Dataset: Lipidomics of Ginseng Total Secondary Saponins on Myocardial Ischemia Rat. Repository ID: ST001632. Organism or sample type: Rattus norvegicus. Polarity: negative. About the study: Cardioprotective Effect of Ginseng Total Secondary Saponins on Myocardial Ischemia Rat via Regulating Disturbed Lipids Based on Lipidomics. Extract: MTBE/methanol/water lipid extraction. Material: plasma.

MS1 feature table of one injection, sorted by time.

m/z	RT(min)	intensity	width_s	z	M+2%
568.617	9.15	2.4e3	9	-	-
569.268	9.15	2.3e3	11	-	-
568.018	9.15	2.2e3	11	2	-
567.937	9.15	2.2e3	16	-	-
1091.291	9.15	2.2e3	7	3	-
568.665	9.15	2.1e3	13	2	-
568.627	9.15	2.1e3	9	2	-
1092.853	9.15	2.1e3	7	-	-
568.006	9.15	2.0e3	8	-	-
568.041	9.15	1.9e3	18	-	-
567.999	9.15	1.9e3	11	-	-
568.108	9.15	1.9e3	12	-	-
567.866	9.15	1.9e3	12	3	-
568.695	9.15	1.9e3	10	3	-
567.974	9.15	1.9e3	11	-	-
567.881	9.15	1.7e3	8	-	-
568.112	9.15	1.7e3	10	-	-
568.725	9.15	1.6e3	12	2	-
1091.430	9.15	1.4e3	8	3	-
568.027	9.15	1.4e3	14	-	-
508.332	9.17	6.2e3	10	-	-
569.376	9.17	5.9e3	10	-	-
1092.651	9.17	3.6e3	4	-	-
569.286	9.17	2.5e3	10	-	-
568.049	9.17	2.3e3	11	-	-
568.660	9.17	2.3e3	11	2	-
568.602	9.17	1.9e3	15	-	-
568.070	9.17	1.9e3	10	-	-
567.913	9.17	1.8e3	10	-	-
568.701	9.17	1.7e3	11	3	-
568.777	9.17	1.5e3	8	-	-
559.337	9.18	6.2e3	7	-	-
1161.722	9.18	6.0e3	12	-	-
677.497	9.18	4.1e3	19	-	-
569.326	9.18	3.8e3	11	-	-
794.592	9.18	3.4e3	3	-	-
569.318	9.18	3.3e3	10	-	-
1091.601	9.18	2.8e3	13	1	-
568.136	9.18	2.7e3	7	3	-
1092.775	9.18	2.6e3	10	-	-
568.621	9.18	2.3e3	15	-	-
569.280	9.18	2.2e3	10	-	-
510.347	9.20	3.7e3	4	-	-
704.337	9.22	5.9e3	10	1	-
838.594	9.22	2.8e3	27	-	-
791.490	9.23	6.5e3	5	-	-
626.321	9.23	4.9e3	5	-	-
653.340	9.23	4.0e3	5	-	-
610.372	9.23	1.7e3	9	-	-
653.327	9.23	1.3e3	5	-	-
627.409	9.25	5.0e3	12	-	-
742.500	9.25	3.4e3	13	-	-
904.576	9.25	3.4e3	5	-	-
548.298	9.25	3.3e3	6	-	-
584.350	9.31	4.4e3	7	-	-
611.368	9.33	4.8e3	7	-	-
534.358	9.34	6.2e3	7	-	-
650.366	9.49	6.6e3	15	1	-
599.369	9.49	2.6e3	16	-	-
622.371	9.49	2.4e3	8	-	-
552.368	9.51	6.2e3	8	-	-
584.385	9.53	3.8e3	9	-	-
522.357	9.53	3.6e3	13	-	-
540.331	9.54	2.6e3	11	-	-
473.284	9.56	6.5e3	7	-	-
939.645	9.56	1.2e3	9	-	-
620.394	9.58	2.3e3	10	-	-
582.356	9.58	1.2e3	12	-	-
864.614	9.60	6.6e3	4	1	-
655.474	9.60	3.7e3	4	-	-
677.457	9.62	2.7e3	5	-	-
583.374	9.62	1.7e3	13	-	-
629.456	9.74	5.8e3	5	-	-
981.741	9.76	3.4e3	4	-	-
967.667	9.76	1.7e3	9	-	-
418.293	9.78	1.7e3	8	-	-
1017.708	9.78	1.6e3	8	-	-
610.419	9.80	6.0e3	8	1	-
949.674	9.80	5.5e3	11	1	-
677.498	9.80	4.4e3	10	-	-
540.332	9.80	2.8e3	13	-	-
966.664	9.82	4.9e3	7	-	-
939.644	9.82	4.2e3	7	-	-
426.789	9.82	1.4e3	8	-	-
627.410	9.84	4.9e3	15	1	-
600.391	9.84	3.6e3	23	-	-
606.415	9.85	1.7e3	5	-	-
728.392	9.93	4.9e3	4	-	-
681.297	10.04	4.3e3	5	-	-
791.492	10.04	1.4e3	13	-	-
664.381	10.05	3.8e3	9	-	-
536.373	10.05	3.5e3	7	-	-
568.353	10.16	1.4e3	10	-	-
792.409	10.20	6.7e3	5	-	-
939.645	10.22	5.6e3	8	-	-
809.398	10.22	2.9e3	7	-	-
627.410	10.24	6.2e3	21	1	-
966.663	10.24	3.3e3	5	-	-
533.293	10.29	6.7e3	9	-	-
931.618	10.29	3.8e3	7	-	-
